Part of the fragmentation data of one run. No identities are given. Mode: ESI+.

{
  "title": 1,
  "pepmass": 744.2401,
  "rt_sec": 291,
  "ions": [[744.240, 999], [643.294, 154], [59.063, 83], [649.109, 65], [709.190, 60], [659.254, 51], [649.031, 43], [649.069, 43], [621.299, 42], [184.072, 42], [281.047, 36], [711.020, 35], [100.116, 34], [708.432, 20]]
}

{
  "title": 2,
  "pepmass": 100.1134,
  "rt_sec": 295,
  "ions": [[55.058, 999], [100.115, 896], [83.088, 802], [53.043, 49]]
}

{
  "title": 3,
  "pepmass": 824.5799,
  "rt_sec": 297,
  "ions": [[824.578, 999], [806.565, 787], [184.074, 193], [739.416, 28]]
}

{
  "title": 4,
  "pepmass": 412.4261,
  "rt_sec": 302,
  "ions": [[412.422, 999], [100.111, 816], [88.113, 370], [395.392, 308], [325.286, 295], [59.062, 254], [83.087, 149], [228.232, 78], [325.200, 62], [325.228, 62], [313.153, 61], [55.057, 51], [179.112, 46], [102.128, 35]]
}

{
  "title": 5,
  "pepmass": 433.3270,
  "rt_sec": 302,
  "ions": [[433.327, 999], [149.022, 504], [416.211, 224], [71.089, 137], [167.034, 89], [275.165, 80], [85.107, 76], [141.162, 73], [88.111, 52], [127.155, 46], [100.119, 41], [289.179, 35], [57.074, 31], [416.223, 28]]
}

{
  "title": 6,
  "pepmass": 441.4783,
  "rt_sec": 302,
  "ions": [[88.112, 999], [441.472, 383], [383.310, 301], [406.338, 92], [383.317, 45], [341.318, 42], [315.152, 40]]
}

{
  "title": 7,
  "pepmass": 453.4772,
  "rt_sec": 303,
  "ions": [[354.372, 999], [436.375, 929], [88.113, 476], [393.306, 383], [210.147, 350], [100.110, 283], [102.131, 244], [211.154, 210], [59.064, 111], [100.114, 97], [354.317, 91], [102.096, 49]]
}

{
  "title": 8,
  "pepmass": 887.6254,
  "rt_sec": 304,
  "ions": [[887.625, 999], [603.408, 325], [870.666, 146], [697.539, 126], [699.529, 107], [638.445, 84], [698.528, 81], [88.114, 59], [827.498, 54], [184.073, 48], [514.456, 43], [829.558, 34], [800.569, 33], [870.614, 28]]
}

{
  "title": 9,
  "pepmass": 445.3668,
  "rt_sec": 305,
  "ions": [[445.364, 999], [428.372, 279], [428.305, 186], [428.350, 165], [307.301, 123], [289.289, 85], [427.379, 83], [217.119, 74], [139.073, 71], [417.361, 61], [357.247, 57], [193.128, 56], [185.121, 54], [122.070, 44]]
}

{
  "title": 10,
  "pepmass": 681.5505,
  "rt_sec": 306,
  "ions": [[681.550, 999], [622.477, 278], [498.483, 125], [621.312, 103], [468.474, 29], [639.327, 19], [509.183, 17], [335.182, 13], [387.204, 11], [565.247, 10], [474.486, 9]]
}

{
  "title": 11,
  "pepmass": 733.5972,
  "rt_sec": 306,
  "ions": [[675.542, 999], [184.073, 299], [733.587, 232]]
}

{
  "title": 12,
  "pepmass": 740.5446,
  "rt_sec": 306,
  "ions": [[722.512, 999], [681.454, 665], [697.506, 616], [698.533, 603], [88.114, 484], [638.441, 378], [697.530, 291], [514.451, 259], [350.346, 234], [184.070, 232], [515.483, 227], [680.543, 223], [698.498, 188], [681.418, 186]]
}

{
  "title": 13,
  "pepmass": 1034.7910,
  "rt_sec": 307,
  "ions": [[697.519, 999], [1034.784, 727], [638.448, 161], [514.454, 107], [644.286, 72], [643.297, 41], [413.264, 39]]
}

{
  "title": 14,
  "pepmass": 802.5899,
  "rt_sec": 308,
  "ions": [[784.584, 999], [802.591, 867], [184.073, 198]]
}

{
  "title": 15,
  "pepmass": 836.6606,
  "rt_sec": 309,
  "ions": [[576.507, 999], [429.374, 277], [165.091, 212], [818.590, 186], [836.673, 184], [575.503, 179], [776.483, 71], [778.542, 64], [184.073, 50], [494.485, 39]]
}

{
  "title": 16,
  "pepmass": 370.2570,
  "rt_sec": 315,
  "ions": [[370.257, 999], [162.948, 484], [361.250, 322], [353.339, 202], [262.254, 111], [104.107, 75], [355.257, 74], [222.017, 65], [203.102, 56], [239.138, 45], [118.921, 41], [184.069, 40], [262.247, 32]]
}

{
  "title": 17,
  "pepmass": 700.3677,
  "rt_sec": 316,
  "ions": [[641.416, 999], [517.420, 719], [184.074, 526], [641.451, 235], [146.979, 225], [495.435, 166], [683.204, 146], [655.454, 143], [593.146, 136], [100.112, 56], [683.528, 49]]
}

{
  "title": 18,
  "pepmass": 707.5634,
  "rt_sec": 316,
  "ions": [[707.566, 999], [648.494, 241], [524.500, 137], [494.483, 34], [500.482, 21]]
}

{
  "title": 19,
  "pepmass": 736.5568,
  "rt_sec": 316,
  "ions": [[678.505, 999], [736.547, 514], [184.073, 289], [678.468, 91], [391.282, 59]]
}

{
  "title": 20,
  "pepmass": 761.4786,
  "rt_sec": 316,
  "ions": [[703.565, 999], [219.173, 721], [761.488, 369], [731.521, 218], [632.333, 195], [184.073, 195], [702.565, 181], [744.456, 156], [688.379, 130], [723.542, 118], [664.474, 108], [185.077, 80], [688.416, 76], [540.464, 60]]
}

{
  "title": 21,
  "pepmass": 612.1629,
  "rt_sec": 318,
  "ions": [[281.051, 999], [355.071, 883], [612.161, 608], [297.083, 544], [223.064, 265], [595.134, 229], [207.032, 156], [267.000, 81], [373.083, 77], [299.062, 73], [371.107, 61], [265.016, 32]]
}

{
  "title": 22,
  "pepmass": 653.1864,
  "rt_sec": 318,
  "ions": [[119.085, 999], [59.061, 703]]
}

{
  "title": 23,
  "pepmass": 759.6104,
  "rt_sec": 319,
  "ions": [[701.556, 999], [184.073, 219], [759.613, 119]]
}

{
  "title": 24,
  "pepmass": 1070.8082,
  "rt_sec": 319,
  "ions": [[1070.799, 999], [724.555, 217], [720.542, 152], [680.360, 78], [679.382, 62], [1052.773, 58], [723.533, 48], [720.514, 48], [665.454, 46], [184.080, 36], [723.557, 32], [500.478, 27], [643.308, 15]]
}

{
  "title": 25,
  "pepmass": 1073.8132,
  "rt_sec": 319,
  "ions": [[723.534, 999], [1073.813, 659], [664.464, 142], [724.535, 129], [540.470, 51], [664.502, 41]]
}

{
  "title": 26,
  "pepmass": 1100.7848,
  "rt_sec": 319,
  "ions": [[723.539, 999], [1100.785, 909], [724.533, 482], [997.365, 215], [166.098, 110], [429.371, 106], [702.558, 90], [165.093, 88], [654.436, 65], [664.471, 44]]
}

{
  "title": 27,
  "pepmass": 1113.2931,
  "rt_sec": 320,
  "ions": [[1113.286, 999], [723.549, 366], [723.521, 187], [802.502, 115], [724.560, 100], [701.559, 54], [1053.483, 49], [1053.588, 49], [724.528, 41], [664.468, 39], [1082.311, 33], [724.503, 27], [707.549, 27], [993.409, 16]]
}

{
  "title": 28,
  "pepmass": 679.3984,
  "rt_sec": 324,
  "ions": [[184.073, 999], [59.062, 421], [621.342, 407], [185.072, 267], [186.083, 215], [677.409, 141]]
}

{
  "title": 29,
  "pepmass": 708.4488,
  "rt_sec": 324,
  "ions": [[88.114, 999], [621.345, 532], [649.481, 210], [649.502, 129], [678.995, 125], [415.189, 112], [488.508, 106], [259.219, 77], [691.347, 72], [184.065, 51]]
}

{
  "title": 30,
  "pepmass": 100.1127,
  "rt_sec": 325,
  "ions": [[55.057, 999], [100.114, 899], [83.087, 784], [53.042, 30]]
}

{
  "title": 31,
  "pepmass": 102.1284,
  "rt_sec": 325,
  "ions": [[102.128, 999], [60.047, 495], [60.083, 317], [58.068, 20], [74.098, 15]]
}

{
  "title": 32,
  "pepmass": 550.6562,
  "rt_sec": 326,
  "ions": [[550.651, 999], [239.152, 569], [365.293, 370], [133.081, 290], [59.067, 268], [177.114, 206], [100.115, 194], [515.380, 176], [491.401, 172], [351.281, 145], [104.073, 118], [187.163, 106], [89.063, 91]]
}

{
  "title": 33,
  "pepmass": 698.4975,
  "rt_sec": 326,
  "ions": [[698.504, 999], [663.233, 185], [639.460, 144], [653.444, 82], [515.466, 67], [514.455, 56], [653.418, 38], [653.475, 38], [119.082, 38], [499.161, 33], [663.254, 26], [119.093, 24], [262.247, 24]]
}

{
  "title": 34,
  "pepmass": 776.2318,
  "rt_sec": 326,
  "ions": [[776.232, 999], [355.070, 447], [371.101, 436], [445.118, 243], [429.088, 240], [281.051, 214], [341.017, 198], [503.107, 164], [741.193, 162], [266.998, 83], [223.064, 65], [297.082, 60], [519.139, 57], [415.037, 32]]
}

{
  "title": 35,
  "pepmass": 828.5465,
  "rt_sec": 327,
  "ions": [[828.549, 999], [810.596, 852], [184.073, 210], [551.499, 113], [672.410, 29], [769.466, 28]]
}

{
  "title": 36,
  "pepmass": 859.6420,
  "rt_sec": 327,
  "ions": [[413.267, 999], [859.641, 392], [469.364, 103], [469.334, 69]]
}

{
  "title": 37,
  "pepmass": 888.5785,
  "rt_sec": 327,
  "ions": [[888.570, 999], [830.565, 116], [628.536, 80], [805.554, 68], [611.526, 61], [828.503, 55], [803.564, 45], [828.476, 42], [812.604, 37], [712.552, 34], [613.515, 32], [605.399, 32], [574.259, 31], [627.540, 24]]
}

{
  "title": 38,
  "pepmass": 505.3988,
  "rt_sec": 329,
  "ions": [[505.405, 999], [59.063, 491], [283.043, 166], [445.374, 78], [417.042, 76], [114.067, 53], [147.065, 45], [149.022, 15]]
}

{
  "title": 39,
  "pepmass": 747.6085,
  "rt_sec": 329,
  "ions": [[747.601, 999], [689.558, 937], [184.073, 578]]
}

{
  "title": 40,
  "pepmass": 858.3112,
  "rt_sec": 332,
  "ions": [[858.306, 999], [100.113, 107], [685.046, 42], [596.975, 26], [534.967, 23], [776.510, 22], [593.455, 19], [798.140, 19], [673.042, 16], [799.520, 13], [83.088, 12], [580.531, 10], [209.083, 8], [184.071, 7]]
}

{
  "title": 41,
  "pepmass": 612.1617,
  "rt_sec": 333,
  "ions": [[612.166, 999], [355.070, 645], [281.051, 600], [297.083, 351], [595.135, 261], [223.064, 205], [207.033, 145], [371.106, 132], [299.069, 78], [266.994, 61], [505.086, 48], [373.083, 44], [400.986, 27], [474.994, 27]]
}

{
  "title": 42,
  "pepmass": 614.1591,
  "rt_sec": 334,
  "ions": [[614.163, 999], [357.065, 565], [281.051, 344], [283.051, 339], [597.127, 310], [355.075, 246], [356.069, 203], [297.082, 185], [299.080, 169], [373.101, 137], [429.085, 137], [489.055, 97], [225.061, 92], [266.995, 84]]
}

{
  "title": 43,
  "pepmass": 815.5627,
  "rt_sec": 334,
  "ions": [[815.559, 999], [219.174, 259], [757.554, 205], [233.189, 97], [184.072, 40], [756.549, 30], [798.557, 25], [749.562, 23], [632.480, 23], [798.498, 21], [752.539, 21], [798.533, 19], [753.509, 17], [728.578, 16]]
}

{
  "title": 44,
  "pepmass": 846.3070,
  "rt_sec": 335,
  "ions": [[846.299, 999], [787.470, 571], [752.524, 558], [88.113, 394], [815.000, 361], [663.489, 326], [184.078, 294], [787.520, 266], [787.499, 241], [355.073, 238], [811.265, 206], [776.524, 201], [534.968, 167], [450.301, 153]]
}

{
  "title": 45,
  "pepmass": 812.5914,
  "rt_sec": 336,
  "ions": [[754.535, 999], [812.590, 886], [794.597, 318], [184.073, 272], [752.512, 115], [627.537, 56], [727.534, 46], [671.562, 40]]
}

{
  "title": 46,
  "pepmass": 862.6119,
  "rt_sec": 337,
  "ions": [[804.551, 999], [862.613, 765], [844.613, 330], [520.509, 273], [184.073, 111], [264.269, 98], [731.540, 84], [538.511, 68], [777.516, 65], [803.471, 52], [502.500, 33], [700.565, 31]]
}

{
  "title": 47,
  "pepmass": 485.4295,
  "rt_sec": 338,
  "ions": [[485.435, 999], [59.063, 528], [467.295, 310], [88.113, 27]]
}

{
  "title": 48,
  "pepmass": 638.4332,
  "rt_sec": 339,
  "ions": [[638.428, 999], [621.304, 532], [88.113, 205], [509.184, 109], [565.249, 83], [453.126, 18], [223.052, 16]]
}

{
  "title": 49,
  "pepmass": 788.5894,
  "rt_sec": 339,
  "ions": [[730.533, 999], [788.579, 378], [184.072, 178]]
}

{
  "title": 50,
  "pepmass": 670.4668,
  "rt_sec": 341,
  "ions": [[653.440, 999], [670.464, 525], [105.072, 115], [413.324, 79], [533.382, 74]]
}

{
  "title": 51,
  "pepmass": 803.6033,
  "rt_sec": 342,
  "ions": [[219.174, 999], [220.178, 849], [786.530, 363], [221.181, 249], [730.466, 59], [620.470, 43], [744.463, 39]]
}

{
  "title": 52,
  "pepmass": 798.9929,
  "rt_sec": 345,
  "ions": [[184.071, 999], [391.282, 755], [740.556, 435], [626.026, 355], [725.551, 335], [799.000, 301], [614.085, 286], [613.532, 264], [149.021, 249], [537.970, 247], [780.564, 223], [769.037, 197], [683.422, 186], [279.160, 178]]
}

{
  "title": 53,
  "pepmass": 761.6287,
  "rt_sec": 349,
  "ions": [[703.573, 999], [184.073, 250], [761.624, 151]]
}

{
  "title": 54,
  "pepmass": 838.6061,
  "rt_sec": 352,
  "ions": [[780.552, 999], [838.605, 244], [184.073, 126]]
}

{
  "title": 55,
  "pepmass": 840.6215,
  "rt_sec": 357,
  "ions": [[782.567, 999], [840.616, 255], [184.073, 123]]
}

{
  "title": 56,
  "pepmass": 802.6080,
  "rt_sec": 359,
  "ions": [[744.552, 999], [743.457, 549], [619.468, 502], [184.073, 252], [219.174, 167], [220.178, 82], [597.488, 46], [785.528, 45]]
}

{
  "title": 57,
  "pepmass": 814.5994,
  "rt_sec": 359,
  "ions": [[756.552, 999], [184.073, 157], [629.542, 61], [673.519, 52], [796.612, 39]]
}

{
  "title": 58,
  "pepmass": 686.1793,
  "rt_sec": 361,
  "ions": [[355.070, 999], [686.180, 960], [371.101, 790], [281.052, 257], [267.000, 197], [223.064, 98], [429.087, 97], [297.083, 89], [207.034, 68], [341.018, 49]]
}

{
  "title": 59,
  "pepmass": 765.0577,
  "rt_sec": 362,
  "ions": [[623.503, 999], [184.074, 880], [706.585, 289], [725.558, 262], [624.493, 238], [706.531, 202], [666.483, 172], [765.048, 124], [751.546, 119], [751.591, 112], [725.529, 83], [125.000, 74], [624.524, 64], [765.063, 55]]
}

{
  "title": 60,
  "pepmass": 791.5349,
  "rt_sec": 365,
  "ions": [[733.554, 999], [758.566, 707], [184.074, 581], [759.571, 529], [782.564, 236], [783.575, 196], [732.542, 133], [650.526, 95], [754.540, 85], [185.076, 74], [370.353, 33], [405.389, 32]]
}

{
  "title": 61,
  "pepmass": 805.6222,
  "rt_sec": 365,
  "ions": [[805.616, 999], [184.073, 283], [746.481, 106], [782.564, 95], [622.484, 91], [621.486, 31], [645.484, 23], [787.613, 21], [745.463, 21], [769.492, 20], [600.505, 19], [745.484, 14], [780.563, 9], [124.998, 9]]
}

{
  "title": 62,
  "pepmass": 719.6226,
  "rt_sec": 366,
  "ions": [[184.073, 999], [185.077, 332], [186.078, 137], [701.585, 51]]
}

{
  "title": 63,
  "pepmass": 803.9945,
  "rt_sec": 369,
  "ions": [[783.569, 999], [782.567, 991], [184.072, 651], [784.571, 409], [758.569, 246], [621.483, 83], [185.075, 58], [745.496, 38]]
}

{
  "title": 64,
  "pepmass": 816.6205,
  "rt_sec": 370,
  "ions": [[758.567, 999], [184.072, 178], [783.571, 56], [782.564, 54]]
}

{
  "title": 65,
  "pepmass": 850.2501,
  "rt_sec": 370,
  "ions": [[850.249, 999], [355.070, 465], [371.100, 332], [445.120, 208], [815.211, 184], [429.087, 183], [341.018, 125], [281.051, 113], [503.106, 60], [266.998, 49], [519.134, 39], [223.063, 38], [297.082, 37], [577.127, 29]]
}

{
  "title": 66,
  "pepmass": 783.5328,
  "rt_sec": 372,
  "ions": [[184.072, 999], [185.075, 399], [781.070, 113], [125.000, 78], [86.098, 32]]
}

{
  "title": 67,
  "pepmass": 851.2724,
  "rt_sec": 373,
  "ions": [[355.070, 999], [371.100, 766], [356.069, 755], [816.210, 619], [372.100, 614], [446.118, 429], [430.087, 388], [429.087, 379], [445.119, 362], [341.018, 311], [281.052, 238], [282.052, 237], [342.017, 188], [504.108, 182]]
}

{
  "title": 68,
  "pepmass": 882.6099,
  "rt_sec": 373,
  "ions": [[605.548, 999], [882.602, 170], [865.578, 116], [783.566, 80], [782.564, 51]]
}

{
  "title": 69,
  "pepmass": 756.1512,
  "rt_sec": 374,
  "ions": [[184.074, 999], [124.997, 75], [185.076, 54]]
}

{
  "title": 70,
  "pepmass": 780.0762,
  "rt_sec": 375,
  "ions": [[759.570, 999], [758.567, 836], [760.575, 519], [184.074, 481], [721.480, 142], [597.485, 97], [185.076, 53], [575.502, 36]]
}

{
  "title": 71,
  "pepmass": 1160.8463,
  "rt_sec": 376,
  "ions": [[1160.833, 999], [780.548, 784], [758.566, 587], [781.548, 445], [804.555, 421], [759.565, 297], [782.571, 281], [783.579, 120], [184.073, 99], [805.551, 91], [721.473, 55], [805.573, 52], [805.529, 36], [597.485, 33]]
}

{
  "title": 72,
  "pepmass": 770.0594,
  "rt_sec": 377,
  "ions": [[580.537, 999], [758.563, 639], [759.568, 616], [770.058, 191], [184.074, 188], [579.534, 109], [721.478, 90], [722.475, 88], [597.483, 71], [752.552, 65], [598.485, 60], [581.539, 41]]
}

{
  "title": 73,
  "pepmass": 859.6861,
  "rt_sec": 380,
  "ions": [[758.568, 999], [184.073, 577], [185.077, 54], [760.573, 51], [759.579, 45]]
}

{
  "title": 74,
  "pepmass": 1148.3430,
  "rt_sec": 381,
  "ions": [[780.554, 999], [758.563, 784], [1148.328, 753], [721.490, 119], [597.472, 103], [184.073, 85], [746.578, 77], [784.579, 73], [721.458, 68], [784.603, 66], [781.555, 63], [759.541, 54], [746.543, 31]]
}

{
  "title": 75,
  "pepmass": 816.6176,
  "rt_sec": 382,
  "ions": [[758.566, 999], [184.073, 202]]
}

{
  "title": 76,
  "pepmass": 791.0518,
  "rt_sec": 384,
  "ions": [[184.074, 999], [791.051, 360], [649.517, 162], [650.533, 46], [125.001, 35]]
}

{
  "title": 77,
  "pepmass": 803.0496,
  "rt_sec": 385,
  "ions": [[803.048, 999], [184.075, 246], [478.328, 135], [784.599, 135], [785.574, 135], [786.614, 97], [502.335, 77], [674.432, 72], [661.913, 71], [185.082, 61], [526.329, 47], [490.286, 46], [503.330, 31], [798.604, 19]]
}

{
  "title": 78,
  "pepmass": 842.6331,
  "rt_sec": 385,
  "ions": [[784.584, 999], [842.631, 263], [184.074, 115]]
}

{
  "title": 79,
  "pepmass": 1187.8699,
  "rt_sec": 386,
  "ions": [[806.566, 999], [784.581, 786], [1187.862, 725], [807.568, 473], [785.585, 404], [184.074, 83], [808.578, 75], [772.587, 54], [623.488, 34], [809.584, 32], [747.497, 31]]
}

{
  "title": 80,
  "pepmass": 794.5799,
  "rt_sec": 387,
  "ions": [[794.592, 999], [786.587, 183], [184.073, 178], [785.586, 136], [784.579, 73], [787.592, 47], [185.077, 29], [653.548, 21], [611.511, 13], [186.078, 12], [735.499, 8], [780.543, 7], [782.557, 6]]
}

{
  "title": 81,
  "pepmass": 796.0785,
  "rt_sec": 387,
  "ions": [[784.578, 999], [785.586, 818], [184.073, 493], [796.069, 320], [747.493, 157], [748.498, 135], [623.500, 110], [624.503, 55]]
}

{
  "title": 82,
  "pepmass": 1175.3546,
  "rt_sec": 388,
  "ions": [[1175.348, 999], [784.580, 654], [758.564, 255], [808.578, 243], [806.565, 214], [785.595, 198], [807.569, 160], [782.560, 107], [184.072, 78], [759.560, 75], [766.555, 53], [786.597, 50], [781.538, 48], [834.583, 43]]
}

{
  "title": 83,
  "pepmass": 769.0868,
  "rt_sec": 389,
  "ions": [[184.073, 999], [753.590, 340], [731.607, 213], [185.077, 161], [627.521, 84], [694.505, 81], [186.079, 65], [570.521, 59], [747.493, 36], [125.001, 34]]
}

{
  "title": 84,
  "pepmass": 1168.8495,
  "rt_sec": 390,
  "ions": [[1168.849, 999], [784.580, 247], [785.581, 120], [766.583, 41], [731.592, 32], [184.075, 30], [767.583, 30], [758.562, 29], [806.570, 27], [807.561, 26], [772.582, 23], [760.558, 22], [794.547, 21], [735.557, 20]]
}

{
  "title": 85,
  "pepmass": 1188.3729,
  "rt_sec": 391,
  "ions": [[784.583, 999], [808.580, 552], [785.589, 360], [807.568, 282], [806.564, 237], [786.586, 151], [184.073, 112], [809.580, 100], [766.570, 95], [772.581, 93], [773.585, 69], [768.587, 65], [767.579, 57], [792.592, 47]]
}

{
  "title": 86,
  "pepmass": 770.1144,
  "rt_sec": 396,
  "ions": [[184.074, 999], [185.077, 155], [125.000, 40]]
}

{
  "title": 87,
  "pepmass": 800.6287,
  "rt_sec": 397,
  "ions": [[742.571, 999], [184.072, 861], [185.077, 178], [741.466, 93], [186.075, 78], [790.577, 59], [761.600, 57], [760.595, 55], [768.583, 53], [773.598, 43], [772.591, 41], [768.552, 39], [659.563, 34]]
}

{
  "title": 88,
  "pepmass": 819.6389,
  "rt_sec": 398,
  "ions": [[761.584, 999], [184.073, 882], [185.077, 122], [760.581, 99], [810.591, 47], [811.603, 37]]
}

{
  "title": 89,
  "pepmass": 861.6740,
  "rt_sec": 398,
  "ions": [[760.580, 999], [184.073, 225], [762.588, 69], [761.590, 56], [774.574, 42]]
}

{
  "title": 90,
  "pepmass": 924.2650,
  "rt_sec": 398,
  "ions": [[924.265, 999], [355.069, 258], [429.087, 225], [371.101, 220], [445.119, 154], [889.224, 124], [341.017, 91], [281.052, 72], [266.999, 50], [503.107, 35], [519.132, 26], [297.083, 17], [223.065, 16], [207.032, 13]]
}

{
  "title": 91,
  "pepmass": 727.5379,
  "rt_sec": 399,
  "ions": [[727.537, 999], [586.526, 170], [363.282, 116], [364.279, 100], [362.279, 92], [365.262, 68], [366.270, 52], [361.270, 43], [367.273, 23], [585.538, 17], [709.512, 17], [338.281, 16], [204.178, 15], [333.275, 13]]
}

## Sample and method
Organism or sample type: Rattus norvegicus
Study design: Plasma metabolomics of rats selected for high or low response to training (HRT, LRT) or high or low intrinsic running capacity (HCR, LCR). Aged rats were trained or left untrained, and young, mature and old animals were compared.
Run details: method: RP LC-QTOF; material: plasma
Study: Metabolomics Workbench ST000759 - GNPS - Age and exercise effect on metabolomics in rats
